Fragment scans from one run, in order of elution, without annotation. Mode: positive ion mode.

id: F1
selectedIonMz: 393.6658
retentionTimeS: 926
Mz: [134.1056, 171.1446, 173.1155, 199.1016, 209.0965, 211.1281, 215.1446, 223.1645, 225.0965, 227.1617, 239.1363, 249.1613, 251.1668, 253.1188, 265.1535, 267.1813, 268.1422, 269.1359, 270.1714, 283.2199, 291.1851, 295.2129, 297.2451, 309.1683, 323.2126, 335.2503, 336.1998, 375.2366]
ab: [2, 3, 2, 7, 2, 9, 3, 2, 5, 5, 2, 2, 7, 5, 2, 22, 100, 37, 4, 4, 4, 3, 2, 5, 3, 19, 2, 5]

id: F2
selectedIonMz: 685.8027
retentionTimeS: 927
Mz: [196.0220, 257.7776, 353.1150, 356.9643, 377.1469, 385.1469, 389.0545, 419.2094, 429.3969, 439.2093, 451.4285, 480.7719, 513.1156, 513.3414, 515.2834, 537.1466, 555.5236, 571.4202, 615.4897, 617.2405, 630.3987, 640.3970, 660.8022, 665.2482, 665.6210, 666.1749, 680.1472, 681.5032]
ab: [51, 47, 24, 30, 66, 33, 29, 37, 44, 22, 59, 39, 47, 33, 100, 23, 27, 67, 52, 23, 24, 29, 81, 52, 36, 34, 79, 21]

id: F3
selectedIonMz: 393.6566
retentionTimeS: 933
Mz: [134.0685, 171.0764, 183.1332, 195.1867, 199.0829, 200.0999, 211.0821, 213.0914, 215.1133, 223.1120, 225.0906, 227.0950, 239.0891, 241.1592, 251.1354, 267.1057, 268.1504, 269.1385, 270.1345, 283.2282, 291.2306, 297.2481, 309.1637, 323.1383, 335.2127, 336.2743, 375.2429, 376.1993]
ab: [6, 4, 2, 3, 6, 3, 10, 3, 3, 3, 5, 8, 3, 6, 12, 20, 100, 48, 6, 4, 5, 3, 7, 5, 17, 4, 4, 3]

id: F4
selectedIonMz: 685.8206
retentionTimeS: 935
Mz: [196.1395, 200.8685, 372.2096, 387.2094, 419.2282, 429.2513, 489.2092, 512.2617, 578.3034, 599.3109, 600.2090, 603.6169, 611.1925, 611.5183, 613.4413, 615.2766, 615.5691, 618.4350, 627.3135, 629.3657, 640.2581, 649.2567, 650.7941, 661.8345, 666.3203, 667.2950, 668.7732, 681.5546]
ab: [55, 25, 33, 29, 48, 54, 34, 24, 26, 100, 24, 33, 43, 25, 47, 26, 21, 77, 27, 26, 76, 33, 30, 25, 72, 22, 32, 25]

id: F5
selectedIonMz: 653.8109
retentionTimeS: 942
Mz: [271.0697, 313.2020, 314.1295, 329.1327, 330.1179, 371.2129, 372.1877, 373.2248]
ab: [10, 31, 6, 21, 3, 100, 16, 5]

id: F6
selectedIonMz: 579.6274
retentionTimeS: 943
Mz: [171.1328, 199.1530, 243.0008, 255.0580, 297.1323, 298.1382, 325.1924, 327.2454, 340.2420, 375.1345, 421.2161, 461.3115, 462.4035, 463.4296, 477.4546, 491.2206, 519.4042, 520.3686, 521.3248, 522.4343, 533.2985, 534.2811, 547.4717, 548.4247, 561.3321, 562.3083, 563.0176, 563.2516]
ab: [6, 3, 4, 4, 55, 5, 6, 4, 4, 4, 8, 14, 3, 4, 5, 4, 100, 39, 3, 4, 22, 6, 6, 3, 9, 5, 3, 4]

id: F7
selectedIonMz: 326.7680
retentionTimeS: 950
Mz: [135.9911, 174.9593, 186.1974, 187.2026, 191.0119, 199.0294, 211.9382, 230.0013, 231.0771, 245.9440, 267.0219, 292.9287, 295.0814, 295.2323]
ab: [2, 5, 100, 20, 5, 19, 2, 6, 13, 2, 2, 3, 9, 3]

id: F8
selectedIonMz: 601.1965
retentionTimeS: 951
Mz: [249.0294, 349.1707, 350.1688, 375.2681, 393.2957, 459.3500, 460.2825, 545.4305, 597.3661, 599.2814, 599.4919]
ab: [2, 48, 8, 3, 2, 7, 3, 3, 3, 100, 13]

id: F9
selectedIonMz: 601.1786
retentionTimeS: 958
Mz: [349.1924, 350.1525, 555.2695, 563.4414, 599.3260, 599.5641]
ab: [12, 2, 3, 5, 100, 14]

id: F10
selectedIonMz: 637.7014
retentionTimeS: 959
Mz: [255.1453, 295.1677, 296.2228, 297.1402, 313.1144, 355.1668, 356.1652, 519.4149, 520.4270, 535.3812, 569.5853, 577.4166, 578.4007, 579.4797, 620.4111, 621.2654]
ab: [3, 12, 3, 11, 7, 40, 8, 15, 9, 4, 2, 100, 30, 8, 2, 5]

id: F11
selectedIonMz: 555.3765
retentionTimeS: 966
Mz: [273.1257, 461.3633, 462.3632, 471.4295, 519.3918, 520.4068, 521.3693]
ab: [3, 22, 6, 3, 100, 28, 3]

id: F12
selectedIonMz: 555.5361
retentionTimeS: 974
Mz: [237.1004, 323.3023, 327.1595, 461.3400, 462.3695, 511.1963, 519.3812, 520.3481, 521.3160, 537.1703]
ab: [3, 4, 2, 20, 5, 3, 100, 19, 4, 2]

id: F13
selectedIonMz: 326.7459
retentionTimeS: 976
Mz: [122.9709, 128.1470, 131.0986, 184.2047, 186.1896, 187.1917, 191.0500, 199.0529, 230.1121, 231.0538, 295.0761, 307.1544]
ab: [2, 3, 2, 5, 100, 10, 3, 17, 9, 16, 5, 2]

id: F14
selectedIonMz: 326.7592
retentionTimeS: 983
Mz: [131.1299, 184.2152, 186.2105, 191.0423, 199.0063, 230.1030, 231.0656, 246.2084, 295.0538, 301.1797, 307.1232]
ab: [4, 4, 100, 4, 12, 7, 15, 3, 10, 2, 3]

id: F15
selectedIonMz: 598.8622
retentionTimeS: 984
Mz: [179.0528, 182.9382, 255.0911, 271.0720, 287.1682, 313.1130, 317.1462, 323.2004, 343.0714, 343.2292, 361.1519, 406.2409, 411.1510, 415.1690, 457.4042, 481.2628, 531.4015, 537.3085, 539.2836, 555.2208, 561.4100, 579.3087, 579.4569, 580.4358, 581.2137, 581.5049, 582.4538, 597.1562]
ab: [10, 10, 12, 16, 10, 100, 12, 22, 12, 10, 11, 12, 10, 12, 14, 12, 10, 14, 12, 30, 16, 21, 12, 38, 21, 17, 10, 18]

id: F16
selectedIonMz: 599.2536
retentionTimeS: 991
Mz: [185.0506, 265.2717, 302.3031, 310.3416, 313.0891, 330.2720, 343.1780, 345.3046, 361.1164, 371.1477, 372.2473, 415.2296, 511.1995, 511.6796, 527.4115, 528.2995, 537.2334, 541.1467, 543.4230, 553.2849, 555.1862, 561.4261, 565.3995, 580.5355, 581.3187, 582.3978, 597.4019, 597.5578]
ab: [66, 46, 32, 31, 78, 73, 100, 39, 48, 42, 42, 32, 35, 43, 60, 32, 49, 31, 59, 46, 71, 36, 40, 34, 40, 50, 89, 82]

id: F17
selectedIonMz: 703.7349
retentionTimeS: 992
Mz: [263.0284, 309.1155, 364.1228, 415.1469, 419.1582, 435.2532, 445.2614, 477.1163, 477.3301, 479.2722, 539.3836, 549.3970, 552.3345, 569.3064, 569.6875, 570.2724, 577.2423, 591.2775, 592.1127, 621.2673, 623.2406, 635.3873, 644.4922, 645.4882, 679.3972, 685.3775, 693.3350, 701.5103]
ab: [7, 6, 15, 5, 79, 5, 5, 8, 4, 5, 4, 8, 5, 100, 4, 26, 5, 14, 6, 4, 4, 5, 5, 11, 8, 19, 6, 6]

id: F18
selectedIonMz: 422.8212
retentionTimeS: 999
Mz: [120.0555, 134.0920, 135.1352, 148.1061, 162.0645, 195.0991, 210.0650, 296.2325, 297.2002, 322.1940, 323.1688, 336.2375, 337.2491, 338.3164, 350.2376, 351.2269, 352.2181, 377.1687]
ab: [2, 35, 4, 16, 3, 4, 2, 6, 2, 11, 2, 100, 36, 6, 10, 6, 2, 3]

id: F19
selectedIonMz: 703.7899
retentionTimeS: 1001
Mz: [313.3557, 325.2420, 339.3076, 364.1794, 391.1156, 419.0077, 463.2409, 477.2180, 534.1476, 555.1917, 559.2405, 569.3073, 570.2859, 577.3075, 579.4595, 582.5215, 592.2877, 634.0551, 637.4607, 645.3657, 649.5217, 656.5148, 668.2408, 670.3658, 681.9913, 685.1169, 694.9604, 701.7725]
ab: [24, 22, 60, 100, 20, 39, 22, 17, 19, 32, 18, 53, 35, 23, 24, 20, 26, 42, 22, 21, 18, 31, 24, 25, 18, 21, 31, 34]

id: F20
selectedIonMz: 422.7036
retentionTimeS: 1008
Mz: [134.1060, 135.1320, 148.0750, 296.2356, 322.2343, 323.3740, 336.2589, 337.2640, 338.2328, 350.2129, 351.2796, 364.2903]
ab: [12, 2, 13, 3, 8, 3, 100, 27, 7, 16, 8, 2]

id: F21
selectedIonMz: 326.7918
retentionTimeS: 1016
Mz: [131.1008, 158.9306, 159.1868, 175.8972, 183.8063, 186.2027, 187.1941, 190.9803, 191.1233, 199.0264, 203.1785, 213.0471, 228.9821, 229.9943, 231.0534, 239.2099, 246.0327, 272.2413, 284.0218, 294.2718, 295.1168, 308.1157, 312.9938]
ab: [11, 3, 2, 2, 6, 100, 11, 8, 3, 27, 2, 2, 8, 5, 20, 3, 5, 2, 4, 3, 7, 5, 4]

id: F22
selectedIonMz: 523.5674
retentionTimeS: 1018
Mz: [164.9907, 186.1155, 214.9924, 265.8971, 270.2903, 283.1565, 298.3499, 355.1803, 365.1716, 377.3342, 383.1468, 421.8100, 461.3343, 463.2306, 464.1823, 467.0552, 468.3343, 476.2620, 478.3665, 478.8448, 485.4918, 489.2719, 490.2407, 503.4643, 504.4650, 505.3538, 505.9594, 506.4583]
ab: [8, 10, 100, 16, 8, 27, 10, 8, 13, 8, 9, 8, 7, 10, 10, 14, 8, 12, 13, 8, 7, 11, 15, 24, 12, 18, 8, 28]

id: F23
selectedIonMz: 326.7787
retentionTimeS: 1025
Mz: [131.1117, 155.2027, 184.1902, 186.1958, 187.1839, 190.9021, 199.0221, 228.9835, 230.0701, 231.0353, 231.1592, 239.1604, 245.9654, 295.0385, 313.1440]
ab: [3, 2, 4, 100, 6, 2, 16, 3, 9, 16, 2, 3, 3, 8, 4]

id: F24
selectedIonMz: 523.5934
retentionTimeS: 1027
Mz: [172.8657, 205.1466, 214.9398, 269.1782, 283.1503, 298.2989, 299.2551, 314.3029, 365.0553, 366.1467, 375.3073, 377.1470, 447.4166, 449.2596, 457.4019, 459.0854, 463.3029, 466.3087, 475.3384, 476.3912, 478.3245, 480.3518, 491.4241, 504.4465, 505.2899, 506.3344, 507.2421, 508.2734]
ab: [25, 27, 45, 27, 100, 48, 25, 22, 24, 31, 45, 29, 26, 28, 22, 29, 23, 45, 25, 70, 60, 38, 52, 67, 75, 67, 32, 29]

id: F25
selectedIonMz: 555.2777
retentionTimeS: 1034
Mz: [226.1156, 298.1569, 317.0930, 327.1360, 342.2528, 371.1561, 374.2446, 398.2719, 427.7756, 467.1682, 478.3474, 479.2909, 481.3738, 507.4596, 509.3593, 510.4762, 511.2264, 511.5595, 512.2980, 513.3246, 517.5222, 520.5013, 536.3451, 537.1419, 538.1954, 538.4725, 539.2855, 553.4569]
ab: [36, 37, 45, 73, 34, 100, 33, 41, 52, 39, 67, 30, 34, 38, 42, 44, 75, 34, 72, 66, 25, 42, 61, 55, 57, 75, 44, 38]

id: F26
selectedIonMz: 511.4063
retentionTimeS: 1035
Mz: [253.2402, 256.1844, 281.3031, 283.1848, 285.1156, 289.1156, 311.2805, 327.0915, 350.1952, 405.3305, 412.2382, 425.2676, 426.3139, 442.7995, 450.4280, 453.2643, 457.2532, 466.3174, 476.1886, 482.3268, 492.3757, 493.4904, 494.4636, 494.5594, 495.3545, 496.4015, 497.3570, 509.4735]
ab: [5, 11, 5, 24, 6, 4, 6, 15, 4, 5, 5, 7, 6, 4, 4, 4, 4, 7, 4, 5, 10, 7, 35, 5, 100, 50, 4, 5]

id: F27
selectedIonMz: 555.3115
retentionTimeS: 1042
Mz: [199.0023, 265.0217, 295.0548, 299.1376, 300.1780, 315.0843, 327.1392, 328.2260, 371.0988, 371.2593, 405.2487, 411.3289, 423.0931, 426.2309, 467.2397, 494.3262, 509.2166, 511.2192, 521.4557, 523.3685, 526.5231, 535.3997, 536.4698, 537.3329, 538.1470, 538.4987, 539.3082, 553.7090]
ab: [27, 30, 47, 47, 24, 27, 70, 26, 28, 24, 39, 29, 25, 28, 23, 39, 28, 100, 47, 26, 25, 51, 70, 53, 30, 65, 36, 24]

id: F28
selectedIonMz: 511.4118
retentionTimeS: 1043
Mz: [239.0704, 254.1901, 270.2406, 271.8347, 283.1778, 284.0190, 311.1209, 327.1325, 371.0845, 377.2697, 418.3039, 423.1671, 426.1702, 427.2319, 444.3327, 450.3656, 465.1237, 467.2384, 476.1111, 479.0844, 491.4402, 492.4225, 493.2981, 494.3714, 494.5261, 495.3022, 495.5476, 496.3960]
ab: [8, 12, 7, 7, 82, 8, 10, 44, 9, 7, 7, 9, 9, 9, 8, 12, 26, 28, 12, 7, 17, 10, 16, 16, 9, 100, 11, 34]

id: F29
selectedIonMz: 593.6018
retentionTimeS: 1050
Mz: [271.2106, 311.2640, 313.1824, 321.1836, 355.2689, 377.2408, 383.3528, 387.2357, 406.1721, 409.3265, 423.1222, 449.3484, 455.1472, 456.6837, 466.2094, 469.1728, 505.1009, 509.2455, 533.1959, 544.1155, 547.4281, 549.3986, 574.3658, 575.4070, 576.3638, 576.8402, 577.1967, 578.2792]
ab: [15, 11, 13, 12, 11, 10, 11, 21, 11, 25, 16, 23, 11, 11, 12, 10, 15, 23, 13, 12, 21, 22, 10, 11, 21, 21, 100, 33]

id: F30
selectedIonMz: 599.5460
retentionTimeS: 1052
Mz: [318.2076, 332.2732, 336.7405, 338.3975, 343.1791, 359.2666, 371.2031, 376.2272, 415.1785, 423.0545, 429.2134, 438.3655, 467.2676, 483.3650, 493.2353, 507.4279, 511.1919, 513.2994, 515.3031, 537.2600, 554.7406, 555.2389, 556.1795, 556.8051, 572.6226, 581.1405, 582.3374, 582.7671]
ab: [40, 24, 22, 21, 29, 22, 43, 20, 20, 17, 18, 19, 27, 18, 22, 18, 39, 30, 28, 17, 19, 100, 29, 24, 23, 71, 23, 22]

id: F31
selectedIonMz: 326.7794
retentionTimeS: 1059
Mz: [131.1761, 158.9289, 184.0123, 186.2130, 199.0442, 230.0027, 231.0291, 244.0402, 265.2832, 266.8347, 295.0587, 295.3441, 309.0532, 311.3032]
ab: [4, 2, 3, 100, 27, 7, 19, 2, 2, 2, 4, 2, 3, 2]

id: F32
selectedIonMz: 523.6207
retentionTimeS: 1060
Mz: [283.0031, 301.1467, 306.7794, 309.1156, 311.0518, 328.0218, 345.1158, 355.2093, 388.9337, 391.2070, 393.1247, 440.0223, 446.1227, 451.0558, 462.1843, 464.5327, 476.7287, 477.1651, 479.3311, 480.4597, 481.9238, 488.2437, 489.1804, 501.1759, 503.6159, 504.3130, 505.2063, 506.4681]
ab: [16, 11, 12, 12, 14, 14, 11, 16, 11, 11, 16, 12, 12, 12, 16, 12, 11, 22, 18, 17, 21, 17, 24, 15, 11, 25, 12, 100]

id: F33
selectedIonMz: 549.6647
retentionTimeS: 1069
Mz: [159.0532, 237.0461, 294.2000, 295.0779, 298.3296, 311.2649, 313.2850, 314.2719, 333.1087, 336.1163, 339.1781, 393.1721, 451.3519, 462.3096, 465.1678, 469.8661, 471.3533, 472.2780, 495.2189, 504.8764, 515.0590, 527.8794, 530.6416, 532.4450, 532.7423, 533.2433, 534.2264, 545.7485]
ab: [7, 8, 9, 17, 15, 6, 11, 7, 11, 10, 8, 16, 7, 6, 8, 8, 32, 11, 8, 8, 9, 13, 10, 12, 8, 100, 12, 7]

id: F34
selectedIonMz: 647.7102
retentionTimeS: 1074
Mz: [234.9921, 273.0789, 291.0631, 292.0955, 311.0845, 329.1213, 330.1644, 337.1530, 339.2496, 347.1771, 348.1396, 367.1714, 385.2509, 386.2174, 403.1538, 423.2635, 441.2998, 442.2783, 443.2991, 479.1385, 535.2773, 536.2690, 591.3624, 592.3461, 643.3731]
ab: [11, 4, 13, 2, 2, 12, 5, 4, 2, 19, 4, 3, 33, 6, 5, 4, 100, 30, 5, 2, 9, 5, 47, 16, 3]

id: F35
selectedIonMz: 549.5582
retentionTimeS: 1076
Mz: [164.9750, 299.2130, 313.1570, 343.2346, 345.3344, 393.1056, 428.2721, 432.0229, 437.3357, 446.3069, 451.3013, 456.7406, 477.3978, 488.0230, 496.3352, 503.3548, 508.8477, 509.2076, 527.2013, 528.8745, 530.0767, 530.4959, 531.2081, 532.1477, 533.1981, 534.2483, 535.0613, 541.5845]
ab: [11, 23, 8, 8, 11, 14, 11, 9, 9, 8, 12, 7, 7, 9, 9, 8, 16, 13, 16, 10, 9, 15, 15, 8, 100, 14, 8, 17]

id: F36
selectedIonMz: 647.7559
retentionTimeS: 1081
Mz: [190.1725, 235.0401, 273.0370, 291.0687, 311.1036, 329.1669, 330.2297, 347.1256, 348.1893, 367.1078, 385.1964, 386.2590, 387.1452, 403.2025, 423.0065, 441.2550, 442.2596, 443.1716, 479.1698, 535.3526, 536.3232, 555.2117, 587.8046, 591.3522, 592.3107, 593.2336, 628.4182, 631.4468]
ab: [4, 12, 6, 23, 3, 12, 7, 10, 5, 2, 31, 10, 3, 7, 2, 100, 26, 3, 3, 8, 2, 3, 3, 47, 15, 2, 3, 3]

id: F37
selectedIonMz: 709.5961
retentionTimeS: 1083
Mz: [394.1379, 447.1710, 448.0916, 521.1761, 571.1139, 573.2386, 607.3430, 608.3977, 609.4674, 638.2249, 648.9594, 653.2761, 654.2823, 655.3248, 663.4456, 664.3292, 665.3520, 667.3384, 678.3642, 681.0847, 689.5052, 690.5937, 691.4296, 693.3290, 694.3162, 695.2204, 695.4371, 699.0835]
ab: [3, 3, 3, 3, 7, 5, 11, 13, 3, 4, 4, 19, 7, 8, 33, 36, 3, 4, 4, 4, 5, 6, 4, 100, 44, 36, 8, 4]

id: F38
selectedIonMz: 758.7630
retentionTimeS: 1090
Mz: [313.2722, 429.3970, 445.0844, 480.3655, 502.3212, 576.7893, 609.1238, 651.5845, 659.0253, 665.2639, 666.1165, 696.4301, 701.6786, 705.7094, 706.7549, 711.3699, 716.2424, 719.5221, 735.3057, 736.9025, 738.6472, 739.1724, 739.5449, 740.4874, 741.6097, 742.3911, 747.4630, 748.0847]
ab: [35, 34, 43, 43, 35, 40, 37, 41, 53, 68, 44, 49, 73, 60, 54, 54, 65, 55, 33, 37, 100, 97, 48, 99, 75, 52, 49, 42]

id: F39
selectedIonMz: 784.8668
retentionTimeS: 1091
Mz: [413.1156, 429.3032, 499.3207, 516.3030, 545.1471, 598.3662, 627.3904, 628.6780, 636.3975, 683.7101, 710.4592, 715.1994, 725.2206, 725.5627, 729.4908, 736.5853, 737.0306, 738.4664, 742.4609, 747.3979, 759.7092, 764.6303, 765.2629, 765.6249, 766.4946, 767.6215, 767.9846, 769.0439]
ab: [51, 43, 55, 63, 41, 40, 62, 68, 50, 59, 41, 46, 64, 40, 89, 72, 41, 44, 54, 41, 45, 64, 100, 51, 55, 48, 89, 59]

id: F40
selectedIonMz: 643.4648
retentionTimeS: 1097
Mz: [300.3032, 334.2404, 379.1069, 405.1664, 423.4250, 433.0843, 469.9259, 475.9952, 478.8982, 509.2409, 529.2404, 533.9596, 543.1534, 544.7092, 556.3379, 562.4477, 567.0936, 570.2089, 583.4787, 599.2225, 606.3342, 618.9282, 619.7989, 620.8918, 625.8657, 629.9036, 631.6155, 640.2454]
ab: [29, 37, 74, 50, 37, 37, 39, 47, 34, 45, 31, 29, 35, 37, 43, 57, 34, 58, 39, 86, 29, 100, 38, 48, 33, 39, 65, 36]

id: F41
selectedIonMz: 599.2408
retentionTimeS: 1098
Mz: [180.9280, 373.3344, 379.1077, 419.4958, 449.1830, 504.2413, 517.9906, 522.5463, 536.0110, 541.9281, 543.8369, 545.3034, 554.3955, 555.1960, 556.3470, 561.0577, 563.1186, 572.4144, 575.0844, 578.5532, 578.7457, 579.3575, 580.1805, 580.5591, 589.3053, 589.6502, 590.5856, 599.2485]
ab: [32, 22, 30, 30, 27, 31, 26, 43, 46, 30, 31, 29, 28, 100, 29, 27, 24, 37, 63, 23, 29, 35, 50, 23, 33, 42, 25, 76]

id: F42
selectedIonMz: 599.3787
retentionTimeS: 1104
Mz: [301.0907, 337.2114, 423.2262, 451.9595, 458.2408, 467.1440, 494.7093, 498.8032, 502.2691, 502.9096, 520.0864, 521.2092, 524.4379, 533.2728, 545.1092, 545.4938, 552.5959, 553.6792, 555.2845, 557.9373, 558.3311, 572.8035, 573.7045, 577.3721, 580.1252, 582.2625, 583.4744, 596.9908]
ab: [93, 34, 40, 49, 39, 65, 100, 48, 66, 43, 41, 35, 37, 37, 44, 41, 45, 75, 87, 40, 41, 34, 38, 35, 51, 63, 45, 35]

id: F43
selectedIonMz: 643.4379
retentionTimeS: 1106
Mz: [271.1780, 370.0223, 405.3340, 487.3372, 509.4282, 537.1473, 539.7408, 542.6313, 549.8726, 552.9001, 577.6478, 581.1832, 591.3153, 595.6768, 596.0348, 598.6229, 599.1885, 601.3491, 602.2606, 604.6158, 607.8661, 621.5127, 624.3139, 625.0004, 625.3580, 627.0847, 629.3013, 634.4724]
ab: [52, 52, 42, 42, 37, 38, 43, 41, 40, 100, 51, 78, 47, 63, 58, 62, 44, 79, 90, 56, 39, 92, 73, 65, 40, 57, 56, 73]

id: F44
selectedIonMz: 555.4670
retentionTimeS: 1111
Mz: [362.8219, 455.1572, 477.7094, 490.3582, 493.9224, 495.0427, 495.7804, 496.0764, 497.0659, 499.4638, 499.7641, 507.8414, 509.0419, 510.3204, 510.5717, 511.2540, 512.7095, 514.1115, 515.8701, 522.8063, 525.0226, 525.7704, 526.9695, 529.8658, 534.8032, 538.4013, 539.3361, 553.5217]
ab: [90, 100, 22, 27, 39, 36, 27, 32, 67, 33, 25, 32, 26, 57, 26, 99, 23, 40, 27, 22, 24, 47, 37, 21, 50, 25, 52, 31]

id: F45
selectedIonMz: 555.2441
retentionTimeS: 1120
Mz: [362.8626, 371.1138, 446.8039, 455.1557, 456.1340, 476.2442, 489.7713, 492.2770, 493.0096, 495.0764, 496.1722, 496.8794, 498.6071, 508.9923, 510.2104, 511.2398, 513.8470, 525.2964, 528.4087, 529.7255, 531.1862, 532.6772, 536.1596, 537.1157, 538.3363, 543.5842, 552.7125, 553.7408]
ab: [53, 38, 23, 100, 36, 28, 26, 23, 46, 27, 34, 52, 28, 34, 18, 47, 24, 35, 20, 18, 23, 19, 32, 21, 26, 21, 20, 21]

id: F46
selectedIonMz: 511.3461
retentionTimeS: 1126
Mz: [239.9906, 406.1156, 436.4302, 451.2406, 452.8043, 455.3196, 465.7424, 466.1926, 468.7187, 469.5540, 472.7719, 476.0730, 477.9554, 482.0854, 485.2347, 485.9125, 488.1778, 490.0775, 492.3283, 493.0753, 494.5946, 497.2724, 497.7723, 498.5378, 502.7094, 508.2103, 508.4030, 509.7440]
ab: [34, 62, 69, 49, 38, 36, 33, 54, 62, 47, 33, 34, 34, 37, 57, 100, 86, 39, 58, 47, 69, 53, 31, 41, 47, 61, 50, 34]

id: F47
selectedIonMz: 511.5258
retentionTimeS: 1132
Mz: [227.0838, 282.0216, 318.0651, 349.0171, 374.4315, 385.7736, 413.2307, 417.0809, 433.3758, 435.0899, 437.8214, 448.9147, 452.1329, 467.2117, 470.0519, 472.1833, 476.9926, 484.4029, 486.9914, 489.5633, 491.9958, 492.7588, 493.0261, 493.2751, 498.6780, 501.6669, 503.1793, 508.3667]
ab: [37, 68, 35, 46, 31, 46, 59, 32, 39, 42, 35, 63, 31, 39, 31, 31, 58, 40, 80, 56, 40, 45, 31, 100, 30, 82, 87, 47]

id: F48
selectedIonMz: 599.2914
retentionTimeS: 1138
Mz: [387.0845, 389.0860, 467.4294, 481.0228, 499.8969, 501.2406, 519.7105, 522.1158, 527.3500, 532.3054, 535.0696, 537.7297, 539.2744, 540.9277, 552.0090, 553.2216, 554.0570, 555.0540, 557.2215, 557.7075, 562.9498, 563.3071, 580.9280, 582.5081, 587.5739, 594.3033, 595.7323, 597.3977]
ab: [33, 76, 33, 34, 41, 48, 45, 42, 84, 44, 90, 37, 42, 36, 44, 42, 93, 100, 59, 53, 70, 46, 62, 84, 40, 79, 52, 50]

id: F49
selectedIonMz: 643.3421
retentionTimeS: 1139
Mz: [310.1783, 511.3347, 513.1471, 532.0217, 540.9915, 542.5846, 551.9909, 580.3032, 581.2656, 584.4910, 595.7244, 597.0851, 597.3085, 599.1254, 599.3153, 601.6466, 606.6772, 610.5543, 611.1468, 615.3034, 620.5533, 622.1702, 623.8093, 625.1690, 634.0844, 634.5204, 635.2731, 641.0544]
ab: [30, 27, 34, 30, 36, 47, 45, 35, 53, 31, 32, 30, 39, 96, 41, 36, 43, 100, 36, 27, 34, 31, 45, 32, 47, 31, 60, 69]

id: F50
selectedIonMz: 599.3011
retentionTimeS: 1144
Mz: [467.2102, 469.4881, 541.2093, 553.1562, 560.4904, 563.2982, 565.0490, 582.6156, 583.3000, 584.2412]
ab: [59, 49, 39, 2, 49, 10, 13, 100, 12, 25]

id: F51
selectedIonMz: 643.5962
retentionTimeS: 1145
Mz: [197.0842, 198.1468, 203.0832, 214.1458, 390.2401, 472.5028, 477.1778, 528.2714, 530.2349, 554.6466, 564.4240, 576.0226, 597.7426, 609.3035, 621.3328, 629.0844, 639.0845, 640.3214]
ab: [42, 40, 34, 17, 34, 24, 41, 52, 8, 48, 12, 20, 80, 48, 14, 38, 42, 100]

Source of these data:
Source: Fungi
Acquired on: amaZon X
Preparation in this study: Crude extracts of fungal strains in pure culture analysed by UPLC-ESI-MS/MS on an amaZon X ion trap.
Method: UPLC-ESI-MS/MS, amaZon X
Setting: root endosphere isolate
Material: crude extract of pure fungal culture
Dataset: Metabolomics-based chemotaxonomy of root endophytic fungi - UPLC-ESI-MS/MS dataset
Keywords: Endophytes, Fungi
Accession: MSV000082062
